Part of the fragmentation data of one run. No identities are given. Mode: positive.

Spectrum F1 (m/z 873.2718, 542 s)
59.062 | 49
184.071 | 24
521.429 | 6
573.473 | 6
575.524 | 6
603.506 | 6
604.542 | 17
786.593 | 49
786.635 | 26
813.594 | 11
815.675 | 10
838.697 | 15
855.711 | 13
856.715 | 13
867.677 | 5
867.710 | 27
870.507 | 8
873.271 | 999

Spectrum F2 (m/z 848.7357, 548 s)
520.521 | 14
547.480 | 23
548.481 | 35
549.456 | 324
551.456 | 25
561.486 | 49
563.485 | 134
575.505 | 155
576.516 | 60
577.497 | 159
579.498 | 26
589.485 | 37
589.519 | 42
591.505 | 26
591.526 | 15
601.513 | 31
603.534 | 46
761.588 | 15
813.714 | 31
830.732 | 26
831.709 | 63
848.742 | 999

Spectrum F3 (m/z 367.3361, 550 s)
88.112 | 999
89.116 | 348
280.101 | 26
322.305 | 33
367.334 | 159

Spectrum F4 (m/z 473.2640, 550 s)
59.064 | 127
59.071 | 21
413.261 | 149
473.260 | 999

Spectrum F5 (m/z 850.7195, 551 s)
339.292 | 100
533.456 | 109
535.473 | 95
549.462 | 69
549.492 | 248
550.479 | 71
551.463 | 496
553.447 | 70
561.490 | 132
563.507 | 326
575.501 | 999
577.520 | 823
578.517 | 83
579.469 | 210
579.499 | 77
589.524 | 269
591.522 | 142
603.535 | 400
605.514 | 113
797.704 | 79
815.719 | 620
833.712 | 175

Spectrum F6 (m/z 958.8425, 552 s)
301.140 | 260
663.456 | 102
680.482 | 33
680.622 | 999
900.751 | 35

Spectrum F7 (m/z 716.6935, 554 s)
59.063 | 139
575.518 | 8
699.585 | 8
699.602 | 16
699.650 | 13
714.396 | 5
716.695 | 999

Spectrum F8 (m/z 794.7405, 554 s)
86.098 | 50
88.113 | 289
115.140 | 88
132.138 | 999
284.222 | 46
338.259 | 75
495.432 | 91
502.502 | 91
521.421 | 62
521.469 | 47
544.506 | 127
549.487 | 128
653.555 | 695
696.604 | 323
698.580 | 72
735.516 | 221
735.579 | 148
776.747 | 76
777.794 | 76

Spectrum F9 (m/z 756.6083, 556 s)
184.075 | 16
337.242 | 135
338.250 | 8
360.368 | 8
383.335 | 13
397.293 | 27
416.308 | 8
573.492 | 7
615.551 | 7
636.535 | 11
696.584 | 288
696.647 | 7
697.492 | 20
697.608 | 11
738.713 | 9
738.726 | 7
739.593 | 7
756.606 | 999

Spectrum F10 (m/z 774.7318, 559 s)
184.073 | 62
236.236 | 74
264.270 | 121
280.264 | 20
451.379 | 31
474.467 | 103
475.386 | 28
494.489 | 51
502.505 | 52
503.412 | 35
505.422 | 87
507.449 | 35
517.414 | 24
519.439 | 53
520.507 | 57
522.527 | 215
533.461 | 50
540.541 | 28
633.585 | 20
756.722 | 999
757.627 | 29
774.727 | 988

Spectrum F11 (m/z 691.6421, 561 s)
301.140 | 326
383.333 | 42
413.267 | 999

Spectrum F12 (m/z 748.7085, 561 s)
339.288 | 222
423.384 | 22
449.398 | 269
713.644 | 999
731.656 | 105

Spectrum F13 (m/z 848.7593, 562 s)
184.074 | 11
339.285 | 12
535.472 | 14
549.489 | 234
551.493 | 31
563.486 | 35
573.472 | 23
575.499 | 164
576.507 | 25
577.507 | 60
577.526 | 94
603.533 | 100
604.542 | 48
605.539 | 18
622.561 | 15
761.582 | 19
830.738 | 24
831.683 | 11
831.737 | 47
831.780 | 11
846.083 | 13
848.762 | 999

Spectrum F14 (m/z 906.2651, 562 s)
207.035 | 10
221.085 | 38
281.049 | 36
295.104 | 14
341.018 | 52
355.069 | 97
369.126 | 9
400.988 | 8
415.052 | 8
429.088 | 194
489.060 | 16
587.504 | 12
588.514 | 10
603.533 | 30
604.534 | 10
605.543 | 8
870.747 | 21
870.774 | 19
871.780 | 13
888.756 | 10
889.221 | 15
906.266 | 999

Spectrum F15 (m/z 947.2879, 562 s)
59.061 | 24
886.742 | 7
947.288 | 999

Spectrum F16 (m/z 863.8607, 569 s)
88.113 | 82
548.477 | 49
549.485 | 74
550.493 | 182
563.470 | 337
564.470 | 640
565.480 | 84
575.503 | 138
576.509 | 275
577.521 | 250
578.521 | 387
589.478 | 66
590.489 | 139
591.501 | 95
592.500 | 113
603.534 | 360
604.539 | 954
618.523 | 51
776.737 | 48
828.698 | 44
846.731 | 252
863.855 | 999

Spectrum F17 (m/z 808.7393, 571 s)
88.112 | 316
146.987 | 97
184.073 | 308
495.444 | 193
508.473 | 289
509.474 | 397
521.441 | 119
521.471 | 76
523.467 | 813
534.492 | 241
535.494 | 279
549.470 | 82
549.490 | 159
577.526 | 149
603.560 | 70
625.507 | 230
625.535 | 232
749.512 | 653
757.596 | 256
773.626 | 199
791.674 | 107
791.729 | 999

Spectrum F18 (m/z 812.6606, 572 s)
184.074 | 48
197.081 | 32
309.243 | 13
311.266 | 8
341.322 | 10
508.472 | 14
534.484 | 17
539.441 | 9
541.438 | 8
543.440 | 308
545.449 | 19
547.456 | 7
551.493 | 10
553.508 | 8
573.488 | 6
627.539 | 35
753.549 | 7
795.643 | 56
812.669 | 999

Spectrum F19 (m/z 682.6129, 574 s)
297.248 | 32
365.322 | 41
365.336 | 30
369.352 | 250
383.330 | 252
440.202 | 18
495.269 | 24
496.276 | 44
497.277 | 65
552.333 | 26
553.330 | 70
553.357 | 18
608.402 | 28
609.392 | 72
609.412 | 49
647.642 | 26
665.459 | 475
665.536 | 17
665.576 | 54
665.610 | 41
665.652 | 19
682.622 | 999

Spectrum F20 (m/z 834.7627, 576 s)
88.113 | 156
184.074 | 22
313.275 | 24
521.454 | 138
523.474 | 91
534.489 | 307
535.488 | 700
537.511 | 23
547.463 | 31
547.482 | 63
549.488 | 466
551.496 | 39
562.512 | 23
575.495 | 23
577.523 | 30
651.535 | 27
816.739 | 29
817.744 | 999

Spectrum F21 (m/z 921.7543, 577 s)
576.511 | 10
603.536 | 197
604.540 | 389
622.550 | 11
639.497 | 10
886.797 | 159
904.808 | 76
921.759 | 999

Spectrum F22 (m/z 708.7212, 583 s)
305.256 | 13
312.329 | 18
322.346 | 19
340.358 | 26
368.392 | 31
369.352 | 115
396.415 | 12
495.284 | 13
551.317 | 12
663.454 | 55
672.691 | 14
673.650 | 32
690.712 | 561
691.616 | 14
691.648 | 15
708.721 | 999

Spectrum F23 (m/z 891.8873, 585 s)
88.113 | 166
545.457 | 126
546.459 | 205
550.491 | 46
574.492 | 49
576.506 | 62
577.519 | 159
578.522 | 271
591.497 | 244
592.503 | 422
603.532 | 228
604.537 | 485
617.514 | 49
618.518 | 123
619.472 | 40
620.478 | 83
621.489 | 65
622.490 | 189
804.781 | 139
856.746 | 42
874.748 | 235
891.880 | 999

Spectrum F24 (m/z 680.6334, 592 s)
409.385 | 58
439.203 | 43
495.265 | 212
551.327 | 227
607.388 | 335
663.455 | 999
680.635 | 197

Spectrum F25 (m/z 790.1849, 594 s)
184.075 | 319
467.401 | 34
490.499 | 70
491.408 | 105
493.428 | 105
519.442 | 433
521.464 | 999
521.485 | 54
545.475 | 148
547.473 | 315
547.510 | 74
575.493 | 304
605.513 | 156
605.548 | 78
649.506 | 40
649.536 | 81
773.689 | 176

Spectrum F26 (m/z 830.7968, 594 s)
339.290 | 39
507.439 | 260
521.457 | 214
531.440 | 344
533.456 | 199
535.472 | 86
545.457 | 195
547.473 | 50
559.474 | 423
561.488 | 999
563.505 | 89
571.471 | 67
573.487 | 202
575.505 | 599
585.489 | 48
587.503 | 91
589.518 | 72
599.505 | 44
601.517 | 51
613.521 | 40
812.781 | 90
813.698 | 144

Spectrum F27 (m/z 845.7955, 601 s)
339.289 | 72
521.456 | 240
522.460 | 361
545.456 | 384
546.459 | 537
547.472 | 194
548.476 | 291
549.488 | 66
550.492 | 115
573.487 | 378
574.490 | 566
575.502 | 735
576.505 | 999
600.508 | 102
601.520 | 74
602.523 | 193
603.535 | 82
604.538 | 210
628.539 | 69
810.707 | 70
828.718 | 272
843.042 | 56

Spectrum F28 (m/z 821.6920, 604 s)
237.221 | 26
265.253 | 53
266.256 | 32
339.291 | 21
521.457 | 814
522.461 | 999
547.473 | 190
548.477 | 340
549.489 | 593
550.491 | 809
575.505 | 468
576.508 | 728
577.521 | 90
578.524 | 201
603.536 | 368
604.540 | 686
786.708 | 20
804.720 | 193
819.122 | 46

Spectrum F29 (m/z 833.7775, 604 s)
510.460 | 120
533.458 | 399
534.461 | 684
535.474 | 243
536.476 | 470
547.475 | 142
548.477 | 278
550.491 | 128
560.475 | 103
561.488 | 326
562.493 | 647
563.505 | 497
564.509 | 999
573.490 | 159
574.493 | 349
575.504 | 181
576.510 | 444
588.507 | 139
589.517 | 111
590.525 | 279
604.537 | 235
816.716 | 189

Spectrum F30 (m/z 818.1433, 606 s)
495.449 | 42
518.526 | 38
519.443 | 244
521.459 | 59
545.451 | 93
547.476 | 307
549.488 | 999
551.516 | 68
573.483 | 208
575.506 | 137
577.511 | 111
603.530 | 67
760.606 | 26

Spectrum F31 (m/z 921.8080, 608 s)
293.227 | 39
311.240 | 105
312.245 | 58
313.274 | 43
339.290 | 63
573.488 | 118
574.494 | 162
575.506 | 634
576.508 | 999
598.493 | 69
600.511 | 47
604.539 | 49
621.490 | 123
622.491 | 269
623.501 | 98
624.509 | 177
648.508 | 101
649.519 | 142
650.525 | 338
651.533 | 59
652.538 | 154
904.753 | 376

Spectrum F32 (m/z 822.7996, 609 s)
313.273 | 33
314.276 | 35
340.295 | 25
521.457 | 239
522.460 | 691
523.464 | 725
524.476 | 190
525.479 | 189
547.473 | 125
548.477 | 385
549.483 | 681
550.492 | 859
551.495 | 999
575.503 | 108
576.508 | 377
577.513 | 593
578.523 | 384
579.526 | 498
604.537 | 113
605.543 | 170
805.719 | 110
820.121 | 33

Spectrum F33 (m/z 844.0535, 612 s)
184.077 | 49
233.191 | 97
339.291 | 133
521.461 | 65
545.459 | 253
547.480 | 140
549.485 | 90
561.481 | 57
573.468 | 76
573.493 | 316
573.652 | 39
574.475 | 57
574.532 | 68
575.507 | 999
577.520 | 236
589.522 | 39
601.501 | 45
601.532 | 59
603.534 | 50
603.564 | 50
809.719 | 52
813.682 | 92

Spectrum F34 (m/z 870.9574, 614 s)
205.195 | 22
233.190 | 185
271.243 | 41
289.252 | 55
309.243 | 31
313.274 | 122
339.290 | 46
545.456 | 23
547.473 | 897
549.487 | 51
571.471 | 261
573.489 | 249
575.505 | 55
597.488 | 192
599.501 | 96
601.520 | 999
603.536 | 394
627.536 | 38
835.725 | 33
853.732 | 239
867.980 | 21

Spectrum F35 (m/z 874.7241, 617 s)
339.291 | 53
340.295 | 58
549.489 | 123
550.494 | 303
551.497 | 274
573.490 | 271
574.493 | 646
575.498 | 743
576.509 | 88
577.515 | 121
578.521 | 40
600.510 | 45
601.517 | 87
602.526 | 81
603.535 | 545
604.540 | 930
605.543 | 999
628.539 | 45
629.544 | 64
839.741 | 60
857.756 | 244
871.980 | 45

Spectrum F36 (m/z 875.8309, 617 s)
339.288 | 30
340.293 | 37
549.489 | 41
550.491 | 136
551.495 | 219
552.500 | 144
573.489 | 81
574.492 | 341
575.499 | 863
576.504 | 984
577.512 | 76
578.518 | 79
601.509 | 45
602.521 | 78
603.534 | 318
604.539 | 833
605.543 | 999
606.546 | 884
630.548 | 33
840.746 | 41
858.758 | 228
872.984 | 39

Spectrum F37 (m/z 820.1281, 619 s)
237.208 | 64
265.250 | 45
521.458 | 999
523.461 | 207
547.468 | 180
548.468 | 131
549.469 | 416
549.489 | 304
549.509 | 196
550.463 | 65
550.490 | 65
551.499 | 578
575.494 | 84
575.517 | 50
577.515 | 218
577.550 | 101
603.507 | 69
603.530 | 103

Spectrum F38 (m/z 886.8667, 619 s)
263.236 | 30
325.275 | 26
339.290 | 100
535.471 | 45
549.486 | 99
561.490 | 147
563.504 | 331
575.505 | 262
587.504 | 999
589.520 | 777
591.530 | 52
599.503 | 51
601.521 | 497
603.536 | 422
613.520 | 44
615.537 | 339
627.534 | 111
629.551 | 77
641.551 | 53
851.746 | 71
868.846 | 53
869.761 | 327

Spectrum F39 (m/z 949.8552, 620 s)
265.253 | 25
293.225 | 34
294.229 | 22
311.237 | 77
312.241 | 41
339.288 | 67
340.291 | 38
601.522 | 22
602.523 | 35
603.536 | 628
604.539 | 999
624.505 | 21
625.517 | 49
626.522 | 107
627.534 | 28
628.536 | 64
649.520 | 259
650.524 | 544
652.540 | 27
914.766 | 29
932.780 | 335
946.773 | 37

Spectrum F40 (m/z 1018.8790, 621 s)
88.113 | 250
160.134 | 46
549.490 | 193
550.500 | 129
576.499 | 88
577.547 | 66
578.534 | 132
603.523 | 67
625.544 | 23
627.537 | 23
848.761 | 27
874.801 | 27
933.769 | 84
958.708 | 141
1001.715 | 999
1001.755 | 423

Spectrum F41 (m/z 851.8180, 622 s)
549.487 | 147
550.492 | 577
551.495 | 999
552.499 | 733
553.510 | 48
554.509 | 34
575.504 | 41
576.508 | 231
577.512 | 490
578.518 | 651
579.527 | 587
580.529 | 497
603.536 | 25
604.537 | 140
605.543 | 291
606.545 | 261
834.758 | 91
849.060 | 25

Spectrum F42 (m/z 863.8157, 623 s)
563.504 | 543
564.508 | 999
575.504 | 97
576.507 | 181
591.534 | 93
592.538 | 204
603.535 | 202
604.539 | 470
846.761 | 62

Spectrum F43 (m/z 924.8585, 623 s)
203.179 | 51
269.227 | 64
271.242 | 82
287.237 | 109
289.253 | 100
337.274 | 71
339.290 | 272
573.488 | 122
575.504 | 109
577.519 | 62
599.504 | 104
601.519 | 999
603.534 | 859
625.519 | 746
627.535 | 565
629.551 | 70
651.535 | 50
653.551 | 98
655.567 | 254
889.764 | 106
907.777 | 638
921.848 | 57

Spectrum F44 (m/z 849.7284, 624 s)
265.251 | 21
313.273 | 42
314.277 | 24
339.288 | 25
524.473 | 31
548.474 | 36
549.487 | 590
550.491 | 999
551.503 | 139
552.507 | 256
575.504 | 352
576.507 | 699
577.519 | 424
578.522 | 825
603.534 | 138
604.539 | 321
606.550 | 37
832.747 | 78
847.060 | 24

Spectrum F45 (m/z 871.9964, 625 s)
265.257 | 24
289.250 | 30
547.483 | 29
548.450 | 28
548.477 | 41
549.482 | 185
549.529 | 22
572.454 | 27
572.479 | 44
573.487 | 476
574.465 | 23
574.506 | 39
575.490 | 59
575.517 | 87
589.513 | 32
598.600 | 23
601.516 | 96
602.516 | 136
603.537 | 999
604.546 | 91
784.602 | 21
855.742 | 39

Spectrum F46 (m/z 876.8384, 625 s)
265.251 | 33
313.273 | 31
339.290 | 60
340.293 | 65
549.486 | 41
550.491 | 96
551.495 | 93
575.503 | 412
576.506 | 948
577.510 | 999
578.521 | 549
579.525 | 567
601.519 | 84
602.522 | 291
603.529 | 497
604.538 | 661
605.541 | 749
630.552 | 46
631.559 | 62
841.755 | 45
859.767 | 262
873.989 | 51

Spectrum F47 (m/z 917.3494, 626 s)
611.879 | 66
612.886 | 671
613.893 | 396
614.894 | 41
917.347 | 999

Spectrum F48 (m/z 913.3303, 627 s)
271.240 | 46
275.237 | 46
339.290 | 163
589.519 | 748
590.518 | 448
591.531 | 100
592.541 | 50
603.533 | 786
604.540 | 370
608.863 | 240
609.867 | 219
610.874 | 201
611.884 | 128
612.884 | 81
613.519 | 565
614.523 | 273
615.538 | 79
627.535 | 185
628.548 | 64
895.775 | 161
896.774 | 170
913.320 | 999

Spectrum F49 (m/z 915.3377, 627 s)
590.527 | 34
591.531 | 29
603.529 | 19
604.540 | 29
605.544 | 37
609.866 | 21
610.872 | 307
611.879 | 318
612.882 | 188
613.891 | 83
614.524 | 15
614.625 | 14
615.531 | 48
616.541 | 21
629.542 | 11
632.632 | 102
633.642 | 40
650.654 | 18
896.888 | 22
897.871 | 13
898.787 | 16
915.338 | 999

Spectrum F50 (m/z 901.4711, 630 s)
271.242 | 76
289.253 | 116
290.256 | 53
313.275 | 96
339.290 | 127
340.294 | 56
575.505 | 55
576.508 | 65
577.520 | 999
578.523 | 877
601.520 | 591
602.524 | 647
603.536 | 381
604.539 | 450
627.536 | 234
628.541 | 327
630.554 | 75
631.567 | 63
632.572 | 90
866.768 | 85
883.778 | 64
884.782 | 307

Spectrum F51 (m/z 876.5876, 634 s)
239.237 | 21
265.253 | 51
313.274 | 20
339.290 | 26
549.489 | 29
551.504 | 27
575.506 | 72
575.682 | 22
577.520 | 999
603.535 | 701
605.550 | 81
859.779 | 122
873.999 | 35

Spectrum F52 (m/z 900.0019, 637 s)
271.243 | 71
289.255 | 60
339.295 | 71
574.497 | 52
575.500 | 221
576.514 | 346
577.521 | 999
599.502 | 126
600.502 | 110
600.525 | 53
601.516 | 991
602.520 | 152
603.534 | 860
604.534 | 111
627.541 | 268
628.535 | 71
629.560 | 207
630.558 | 126
631.549 | 57
865.763 | 89
883.779 | 214
883.829 | 55

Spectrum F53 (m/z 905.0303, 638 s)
265.253 | 43
266.257 | 38
339.290 | 29
340.294 | 32
577.519 | 59
578.524 | 133
579.527 | 130
603.535 | 531
604.539 | 969
605.541 | 999
606.556 | 34
607.554 | 31
629.551 | 24
630.556 | 91
631.560 | 118
633.574 | 23
869.788 | 30
887.801 | 253
901.936 | 42

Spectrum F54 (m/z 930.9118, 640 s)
265.253 | 42
291.269 | 46
292.273 | 41
339.291 | 67
340.295 | 66
577.520 | 68
578.525 | 145
579.529 | 128
602.526 | 75
603.536 | 449
604.540 | 807
605.543 | 783
629.552 | 512
630.555 | 972
631.558 | 999
632.577 | 106
633.576 | 120
656.573 | 93
657.578 | 123
895.808 | 135
913.817 | 692
927.873 | 66

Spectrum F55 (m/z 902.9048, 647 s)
265.253 | 34
339.289 | 28
577.520 | 73
601.521 | 22
603.534 | 999
605.546 | 29
629.551 | 61
885.793 | 104

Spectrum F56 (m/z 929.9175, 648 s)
265.252 | 25
289.253 | 34
339.290 | 50
340.292 | 30
577.518 | 58
578.522 | 97
602.524 | 46
603.536 | 479
604.540 | 626
605.551 | 220
606.555 | 383
627.535 | 58
628.541 | 122
629.552 | 546
630.555 | 999
631.569 | 281
632.570 | 60
655.569 | 34
656.571 | 88
894.801 | 69
912.813 | 331
926.872 | 28

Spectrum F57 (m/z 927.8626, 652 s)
271.241 | 32
289.250 | 67
339.290 | 79
340.296 | 67
601.516 | 32
602.507 | 25
602.532 | 34
603.533 | 613
604.538 | 999
627.534 | 310
628.538 | 550
629.551 | 88
630.558 | 60
656.574 | 32
892.784 | 45
910.787 | 287

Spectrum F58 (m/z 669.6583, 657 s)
147.116 | 21
161.131 | 24
369.353 | 669
370.357 | 999

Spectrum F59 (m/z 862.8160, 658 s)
563.534 | 757
565.556 | 28
575.507 | 90
577.521 | 86
589.554 | 283
591.573 | 437
603.533 | 98
617.585 | 21
845.794 | 102
862.804 | 999

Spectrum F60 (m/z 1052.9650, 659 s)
88.112 | 122
1052.957 | 999

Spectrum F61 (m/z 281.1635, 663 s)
93.035 | 26
121.027 | 25
122.032 | 35
149.023 | 530
150.026 | 784
151.028 | 999
205.084 | 27
206.089 | 57
207.090 | 195
281.167 | 222

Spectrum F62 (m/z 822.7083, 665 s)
147.117 | 25
184.070 | 22
243.208 | 32
287.273 | 28
367.343 | 23
369.351 | 999
521.454 | 37
522.461 | 54
523.472 | 785
549.468 | 181
549.489 | 714
550.496 | 76
551.484 | 48
551.508 | 270
576.522 | 49
577.517 | 580
763.621 | 22
805.698 | 139

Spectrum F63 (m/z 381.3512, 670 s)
60.083 | 37
95.085 | 20
102.128 | 999
103.131 | 430
135.112 | 26
149.020 | 22
191.185 | 23
229.203 | 31
299.270 | 92
311.274 | 32
381.354 | 417

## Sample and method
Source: Homo sapiens
Run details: genotype: TM6SF2 E167K overexpression; material: cells; treatment: BSA-oleic acid; dose: 200 uM; method: positive mode QTOF; medium: delipidated serum DMEM; strain: HuH-7_Lok; time: 24 hours
Data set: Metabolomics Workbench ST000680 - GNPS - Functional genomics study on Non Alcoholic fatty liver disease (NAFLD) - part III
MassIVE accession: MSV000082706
